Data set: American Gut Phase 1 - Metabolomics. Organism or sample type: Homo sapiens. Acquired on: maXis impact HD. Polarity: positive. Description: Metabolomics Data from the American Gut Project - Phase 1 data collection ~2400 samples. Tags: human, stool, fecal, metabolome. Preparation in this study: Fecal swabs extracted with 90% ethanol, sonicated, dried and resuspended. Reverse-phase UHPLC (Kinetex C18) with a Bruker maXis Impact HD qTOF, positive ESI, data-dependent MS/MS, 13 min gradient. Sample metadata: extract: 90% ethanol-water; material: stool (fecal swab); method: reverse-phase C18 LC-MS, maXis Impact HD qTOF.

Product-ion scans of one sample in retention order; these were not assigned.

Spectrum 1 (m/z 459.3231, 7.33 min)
major (over 30%) at m/z 89.059, 133.084, 283.262, 284.264.
moderate (5 to 30%) at m/z 175.097, 177.112, 311.321.
minor (up to 5%) at m/z 85.102, 87.047, 109.099, 119.082, 141.948, 155.101, 155.973, 193.196, 202.103, 220.119, 221.136, 260.133, 264.266, 283.326, 310.314, 319.311, 346.173, 417.248, 423.351, 457.281, 457.427.

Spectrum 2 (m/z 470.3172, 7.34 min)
major (over 30%) at m/z 283.263.
moderate (5 to 30%) at m/z 89.059, 133.084, 177.115, 232.128.
minor (up to 5%) at m/z 90.062, 97.102, 142.123, 144.069, 144.079, 159.088, 165.159, 166.089, 184.097, 188.095, 198.164, 239.237, 261.124, 272.172, 287.144, 305.148, 307.215, 314.739, 351.210, 438.239, 459.265, 467.527, 468.396.

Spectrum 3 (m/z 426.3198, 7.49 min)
major (over 30%) at m/z 264.269, 283.265.
moderate (5 to 30%) at m/z 84.088, 87.044, 89.058, 96.046, 102.054, 128.069, 133.085, 135.118, 184.131, 249.237, 265.249, 265.273, 266.261, 282.280, 290.223, 295.144, 306.270, 309.272, 311.307, 324.134, 365.171, 367.317, 372.158, 384.303, 424.289, 424.703.

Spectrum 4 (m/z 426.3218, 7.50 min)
major (over 30%) at m/z 264.268, 426.324.
moderate (5 to 30%) at m/z 79.056, 84.041, 99.079, 117.091, 129.052, 133.047, 135.120, 165.090, 191.109, 219.172, 254.279, 265.273, 266.264, 282.280, 283.265, 306.251, 306.283, 324.286, 366.303.
minor (up to 5%) at m/z 342.301, 384.312.

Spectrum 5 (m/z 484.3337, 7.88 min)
major (over 30%) at m/z 311.294.
moderate (5 to 30%) at m/z 86.108, 89.060, 115.110, 133.087, 173.157, 267.267, 268.270, 312.298, 481.556.
minor (up to 5%) at m/z 95.083, 97.099, 97.867, 113.129, 121.102, 144.078, 155.067, 214.126, 226.259, 239.122, 251.174, 254.142, 272.201, 313.298, 351.202, 351.703, 443.049, 463.246.

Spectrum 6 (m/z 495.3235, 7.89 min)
major (over 30%) at m/z 89.059, 311.295, 495.322.
moderate (5 to 30%) at m/z 116.994, 133.085, 177.114, 205.197, 312.294, 484.332.
minor (up to 5%) at m/z 83.084, 87.043, 109.100, 131.042, 151.145, 155.103, 161.841, 222.135, 232.074, 245.048, 268.267, 307.170, 311.138, 311.250, 365.251, 390.100, 421.239, 433.269, 477.515.

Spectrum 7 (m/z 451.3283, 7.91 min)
major (over 30%) at m/z 89.059, 133.086, 311.294.
moderate (5 to 30%) at m/z 98.988, 115.068, 117.094, 127.110, 131.073, 134.088, 149.105, 157.123, 177.100, 177.114, 178.113, 183.170, 203.942, 234.825, 251.075, 267.273, 303.112, 312.247, 312.295, 313.293, 354.212, 399.263.
minor (up to 5%) at m/z 184.178, 283.170, 355.224.

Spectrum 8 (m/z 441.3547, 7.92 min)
major (over 30%) at m/z 441.355.
moderate (5 to 30%) at m/z 438.500.
minor (up to 5%) at m/z 95.910, 121.089, 124.116, 163.108, 175.148, 193.198, 227.192, 261.256, 311.308, 352.205, 381.123, 395.300, 414.377, 424.353, 439.336, 439.504.

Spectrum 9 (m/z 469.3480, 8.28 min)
major (over 30%) at m/z 466.541, 467.542, 469.350.
moderate (5 to 30%) at m/z 83.083, 85.103, 137.136, 151.112, 179.002, 270.291, 288.060, 292.215, 297.359, 301.802, 325.227, 407.364, 411.328, 449.202, 458.180, 467.309, 467.364, 467.507.

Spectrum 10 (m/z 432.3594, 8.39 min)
major (over 30%) at m/z 98.984, 191.106, 432.360.
moderate (5 to 30%) at m/z 96.088, 120.011, 123.080, 124.124, 149.096, 151.075, 152.053, 152.083, 159.081, 162.097, 164.086, 167.185, 179.002, 189.083, 190.101, 192.109, 195.007, 203.110, 207.139, 231.136, 248.117, 270.075, 325.314, 389.808, 412.200.

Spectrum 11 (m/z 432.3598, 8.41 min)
major (over 30%) at m/z 98.983, 191.106, 432.356.
moderate (5 to 30%) at m/z 81.068, 85.065, 85.108, 106.015, 116.996, 125.059, 135.080, 151.073, 152.083, 164.077, 167.074, 176.080, 189.091, 192.108, 197.025, 213.006, 217.129, 284.268, 289.161, 325.310, 414.347, 417.373, 430.286.
minor (up to 5%) at m/z 125.131, 137.060.

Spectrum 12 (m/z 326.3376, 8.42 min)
major (over 30%) at m/z 284.297, 326.340.
moderate (5 to 30%) at m/z 98.099, 111.120, 183.113, 236.053, 266.288, 279.894, 285.303, 286.255, 324.317.
minor (up to 5%) at m/z 84.081, 89.061, 243.884, 282.273, 284.244.

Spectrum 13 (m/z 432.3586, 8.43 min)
major (over 30%) at m/z 98.984.
moderate (5 to 30%) at m/z 85.103, 121.099, 129.079, 136.086, 139.077, 150.103, 151.004, 153.052, 163.080, 191.109, 196.013, 210.990, 214.992, 229.004, 267.966, 311.290, 325.307, 375.268, 430.379, 432.363.
minor (up to 5%) at m/z 189.090, 192.110, 265.162, 284.078, 430.740.

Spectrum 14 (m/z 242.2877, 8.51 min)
major (over 30%) at m/z 242.284.
moderate (5 to 30%) at m/z 85.101, 119.092.
minor (up to 5%) at m/z 202.863.

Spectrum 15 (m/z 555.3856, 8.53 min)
major (over 30%) at m/z 555.384.
moderate (5 to 30%) at m/z 117.017, 117.094, 119.082, 122.094, 131.058, 167.112, 203.140, 283.276, 296.291, 312.195, 315.292, 373.380, 382.209.
minor (up to 5%) at m/z 87.043, 97.065, 148.119, 175.131, 202.172, 252.227, 343.297, 372.378, 437.424, 475.303, 537.329, 551.494, 552.618, 553.410.

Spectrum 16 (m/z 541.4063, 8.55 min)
major (over 30%) at m/z 87.043, 541.402.
moderate (5 to 30%) at m/z 117.089, 137.134, 142.028, 145.084, 161.094, 173.144, 205.927, 225.050, 227.201, 233.173, 255.233, 266.066, 282.293, 284.282, 285.298, 304.795, 342.183, 371.160, 480.672, 496.823, 507.287, 507.881, 520.570, 521.262, 538.554, 539.434.

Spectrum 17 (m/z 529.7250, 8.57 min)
major (over 30%) at m/z 117.091, 146.111, 175.133, 233.176.
moderate (5 to 30%) at m/z 87.042, 88.046, 99.081, 101.099, 102.096, 108.085, 115.079, 133.085, 137.105, 157.120, 176.132, 191.184, 197.149, 204.152, 234.165, 301.283, 309.222, 332.262, 375.264, 426.306, 473.365, 527.463, 527.550.
minor (up to 5%) at m/z 283.259.

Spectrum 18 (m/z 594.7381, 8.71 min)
major (over 30%) at m/z 86.061, 87.045, 117.052, 117.090, 171.142, 175.132, 233.173, 255.231, 310.307, 592.482.
moderate (5 to 30%) at m/z 130.050, 160.130, 166.114, 169.083, 175.097, 189.137, 199.160, 227.192, 231.151, 232.864, 260.183, 291.207, 311.307, 373.071, 390.179, 491.305, 546.379, 565.436.

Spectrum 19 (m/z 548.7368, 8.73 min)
major (over 30%) at m/z 117.091, 146.113, 175.133, 199.169, 227.203.
moderate (5 to 30%) at m/z 89.058, 101.094, 108.085, 115.073, 118.094, 131.084, 133.085, 157.124, 171.135, 172.145, 176.136, 203.099, 204.155, 233.131, 233.175, 255.226, 296.255, 309.232, 311.296, 351.336, 407.302, 545.374, 546.489.

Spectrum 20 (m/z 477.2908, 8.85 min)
major (over 30%) at m/z 98.984.
moderate (5 to 30%) at m/z 267.169, 365.168, 435.357.
minor (up to 5%) at m/z 80.975, 85.100, 100.986, 113.128, 116.996, 140.944, 171.013, 179.145, 239.232, 253.042, 268.170, 309.104, 436.366.

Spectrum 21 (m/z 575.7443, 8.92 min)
major (over 30%) at m/z 81.030, 117.090, 146.113, 175.134, 186.123.
moderate (5 to 30%) at m/z 115.074, 145.118, 157.105, 161.144, 176.135, 177.057, 197.083, 204.155, 215.150, 233.179, 234.176, 244.106, 244.171, 245.168, 263.200, 291.220, 349.281, 389.248, 405.367, 557.487, 559.492, 573.355, 573.395.

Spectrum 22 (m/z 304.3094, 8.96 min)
major (over 30%) at m/z 80.049, 93.003, 107.085, 133.085, 146.102.

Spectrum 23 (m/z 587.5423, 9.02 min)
major (over 30%) at m/z 87.045, 117.089, 189.171, 283.263, 475.192, 585.378, 585.475.
moderate (5 to 30%) at m/z 133.088, 175.124, 175.963, 179.141, 199.174, 206.972, 244.170, 251.178, 263.240, 293.063, 293.252, 312.300, 331.315, 396.283, 407.386, 526.940, 529.267, 558.037, 569.246, 584.570, 585.571.

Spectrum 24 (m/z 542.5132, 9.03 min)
major (over 30%) at m/z 506.496, 524.503, 542.517.
moderate (5 to 30%) at m/z 83.092, 87.042, 115.072, 123.118, 159.058, 171.133, 219.222, 226.255, 240.264, 252.266, 253.273, 254.249, 255.251, 257.260, 270.281, 283.287, 299.311, 305.163, 359.288, 376.093, 517.248, 523.477, 525.515, 539.425, 540.337.

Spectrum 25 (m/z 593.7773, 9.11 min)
major (over 30%) at m/z 117.091.
moderate (5 to 30%) at m/z 81.031, 101.096, 111.083, 115.074, 146.117, 157.103, 166.125, 167.967, 175.133, 186.125, 204.159, 215.143, 216.146, 232.165, 233.170, 244.163, 255.162, 282.282, 291.229, 301.191, 310.311, 311.320, 311.788, 390.150, 429.284, 591.430, 591.558.

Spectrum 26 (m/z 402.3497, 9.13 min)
major (over 30%) at m/z 402.350.
moderate (5 to 30%) at m/z 136.055, 137.058, 138.068, 177.091, 178.093, 400.304.
minor (up to 5%) at m/z 85.097, 111.040, 111.114, 121.063, 123.046, 138.052, 138.139, 139.059, 165.091, 169.100, 184.073, 185.084, 191.115, 250.185, 253.253, 258.914, 313.130, 386.191, 400.216.

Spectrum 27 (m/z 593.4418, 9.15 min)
major (over 30%) at m/z 117.089, 175.132, 215.144, 233.174.
moderate (5 to 30%) at m/z 81.030, 83.090, 87.046, 108.084, 115.076, 132.063, 146.107, 176.137, 186.123, 201.807, 204.150, 214.140, 244.172, 273.180, 291.217, 300.234, 310.308, 311.295, 327.332, 339.312, 447.287, 590.726, 591.484, 593.442.

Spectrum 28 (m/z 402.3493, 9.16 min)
major (over 30%) at m/z 402.349.
moderate (5 to 30%) at m/z 136.050, 137.059, 138.063, 177.091.
minor (up to 5%) at m/z 79.057, 85.096, 97.098, 117.069, 121.065, 123.045, 124.052, 125.057, 139.074, 150.068, 151.070, 161.039, 163.074, 164.085, 175.081, 178.097, 191.107, 192.112, 206.131, 270.189, 398.975, 400.269, 400.352.

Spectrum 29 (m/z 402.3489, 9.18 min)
major (over 30%) at m/z 402.350.
moderate (5 to 30%) at m/z 136.050, 137.060, 138.067, 149.102, 177.089.
minor (up to 5%) at m/z 121.060, 140.152, 163.076, 164.085, 187.153, 199.063, 259.307, 275.185, 317.266, 354.396, 367.190, 384.319, 399.124, 400.308.

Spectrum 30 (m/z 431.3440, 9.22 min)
major (over 30%) at m/z 98.983, 431.348.
moderate (5 to 30%) at m/z 137.100, 165.091, 167.071, 429.289, 429.374.
minor (up to 5%) at m/z 83.085, 99.118, 123.079, 135.095, 137.130, 139.075, 148.909, 151.076, 152.079, 163.117, 165.052, 175.084, 177.091, 177.122, 181.161, 191.110, 193.085, 207.094, 217.120, 221.119, 303.239.

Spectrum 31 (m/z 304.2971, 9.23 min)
major (over 30%) at m/z 304.300.
minor (up to 5%) at m/z 80.053, 202.103, 234.895.

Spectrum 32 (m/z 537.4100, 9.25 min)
major (over 30%) at m/z 282.279, 537.412.
moderate (5 to 30%) at m/z 87.041, 99.082, 101.085, 115.073, 159.120, 177.109, 198.911, 199.146, 215.136, 225.038, 234.219, 253.819, 280.141, 283.286, 284.284, 285.337, 286.012, 288.201, 299.298, 301.048, 336.805, 355.060, 371.104, 499.260, 508.525, 534.552.

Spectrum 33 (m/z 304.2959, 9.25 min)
major (over 30%) at m/z 304.297.
moderate (5 to 30%) at m/z 80.051, 85.101.

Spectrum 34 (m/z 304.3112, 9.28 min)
major (over 30%) at m/z 80.050, 221.220.
moderate (5 to 30%) at m/z 212.246.

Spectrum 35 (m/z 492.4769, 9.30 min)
major (over 30%) at m/z 98.983, 187.038, 236.236, 237.239, 264.267, 492.470.
moderate (5 to 30%) at m/z 85.102, 89.062, 91.055, 137.132, 149.133, 183.169, 228.221, 252.268, 253.270, 254.247, 254.273, 266.269, 267.169, 283.176, 379.809, 415.927, 435.366, 462.463, 474.469, 476.485, 489.418, 490.339.

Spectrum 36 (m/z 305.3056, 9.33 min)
major (over 30%) at m/z 80.046, 305.307.
moderate (5 to 30%) at m/z 81.047, 107.083, 173.078, 188.104, 216.115, 270.904, 286.182, 303.098.

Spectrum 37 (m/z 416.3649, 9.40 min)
major (over 30%) at m/z 151.075, 416.364.
moderate (5 to 30%) at m/z 150.067, 152.079, 177.089, 191.106, 205.121.
minor (up to 5%) at m/z 119.083, 122.073, 123.079, 137.059, 138.063, 164.082, 190.096, 206.126.

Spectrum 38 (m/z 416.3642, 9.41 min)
major (over 30%) at m/z 151.075, 416.365.
moderate (5 to 30%) at m/z 150.066, 152.081, 177.089, 191.107, 205.122.
minor (up to 5%) at m/z 123.080, 135.078, 138.067, 163.077, 164.081, 192.108, 219.136, 397.345.

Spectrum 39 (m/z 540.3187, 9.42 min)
major (over 30%) at m/z 282.277, 283.287, 537.540.
moderate (5 to 30%) at m/z 87.045, 117.091, 183.208, 223.071, 226.765, 235.004, 236.148, 243.290, 253.269, 255.243, 256.255, 257.004, 275.109, 281.292, 282.244, 299.307, 300.316, 311.306, 420.277, 459.235, 491.227, 499.284, 500.290, 519.508, 538.543.

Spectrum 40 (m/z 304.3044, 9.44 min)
major (over 30%) at m/z 304.301.
moderate (5 to 30%) at m/z 80.049, 85.102, 301.858.
minor (up to 5%) at m/z 91.052, 136.119, 139.046, 214.924, 302.291.

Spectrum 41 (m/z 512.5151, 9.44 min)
major (over 30%) at m/z 494.495, 495.494, 512.508.
moderate (5 to 30%) at m/z 84.043, 85.103, 90.065, 98.981, 157.124, 173.130, 176.961, 205.157, 228.229, 238.253, 242.238, 254.243, 256.258, 266.280, 267.287, 274.272, 284.286, 302.299, 311.165, 331.312, 435.376, 509.476, 510.353, 510.400, 510.584.

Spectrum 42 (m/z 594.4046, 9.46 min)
major (over 30%) at m/z 310.310, 594.403.
moderate (5 to 30%) at m/z 87.043, 97.105, 115.078, 117.086, 139.144, 171.119, 197.129, 239.233, 261.160, 283.173, 283.264, 308.259, 309.332, 311.330, 312.295, 313.310, 323.213, 355.058, 471.277, 589.177, 591.323, 591.367, 591.492, 592.399, 592.579, 592.636.

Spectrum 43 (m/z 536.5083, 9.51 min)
major (over 30%) at m/z 234.220, 282.279, 518.494.
moderate (5 to 30%) at m/z 99.030, 163.150, 222.222, 235.222, 248.232, 252.229, 252.276, 253.291, 262.256, 264.270, 267.997, 283.246, 283.279, 283.307, 285.221, 299.305, 327.201, 366.306, 426.791, 489.478, 500.483, 501.496, 515.844, 520.510, 534.329.

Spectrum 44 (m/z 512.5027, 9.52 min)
major (over 30%) at m/z 494.494, 495.493, 512.507.
moderate (5 to 30%) at m/z 81.067, 89.058, 98.983, 123.115, 205.195, 228.233, 238.256, 240.271, 256.263, 257.263, 266.287, 267.294, 284.298, 285.299, 286.302, 311.296, 451.299, 475.014, 476.471, 477.492, 493.449, 496.376, 496.500, 510.400, 510.548.

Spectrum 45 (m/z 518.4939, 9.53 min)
major (over 30%) at m/z 84.042, 234.222, 515.361, 518.496.
moderate (5 to 30%) at m/z 87.055, 98.984, 115.077, 119.083, 123.112, 191.177, 222.176, 234.157, 235.221, 236.227, 250.253, 252.231, 300.060, 319.267, 402.305, 435.360, 473.431, 479.315, 493.780, 499.291, 501.499, 515.318, 516.323, 516.363.

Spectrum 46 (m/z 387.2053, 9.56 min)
major (over 30%) at m/z 205.203, 290.018, 341.193, 385.262, 385.349.
moderate (5 to 30%) at m/z 135.121, 136.035, 272.143, 283.148, 327.188, 338.348, 385.200.

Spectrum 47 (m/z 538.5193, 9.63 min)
major (over 30%) at m/z 282.281, 520.513, 538.526.
moderate (5 to 30%) at m/z 93.068, 95.083, 100.076, 195.075, 252.269, 256.263, 257.266, 264.271, 265.262, 274.276, 283.282, 284.289, 287.143, 299.302, 356.053, 502.508, 509.535, 518.113, 519.898, 521.518, 535.372, 536.382, 536.476, 536.522, 536.574.

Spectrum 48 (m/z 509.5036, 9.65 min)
major (over 30%) at m/z 254.245, 255.253, 282.280, 509.498.
moderate (5 to 30%) at m/z 203.129, 225.238, 233.173, 253.266, 270.273, 271.273, 283.280, 299.303, 382.807.
minor (up to 5%) at m/z 301.283, 326.297, 327.339, 393.340, 405.821, 493.381, 493.481, 506.534, 507.313.

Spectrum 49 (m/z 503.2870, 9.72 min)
major (over 30%) at m/z 457.274, 503.285.
moderate (5 to 30%) at m/z 85.030, 88.043, 108.043, 155.002, 159.120, 304.311, 318.295, 357.180, 367.658, 381.156, 459.285, 463.401, 497.311, 501.337.
minor (up to 5%) at m/z 270.244, 473.326, 501.373.

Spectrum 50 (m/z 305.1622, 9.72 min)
major (over 30%) at m/z 80.048, 181.070, 198.183, 250.966, 302.795, 303.143.

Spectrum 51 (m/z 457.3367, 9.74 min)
major (over 30%) at m/z 457.342.
moderate (5 to 30%) at m/z 85.028, 98.095, 115.054, 261.127, 277.158, 319.230, 347.181, 353.226, 454.350, 454.422, 455.320, 455.359, 455.435, 455.467.
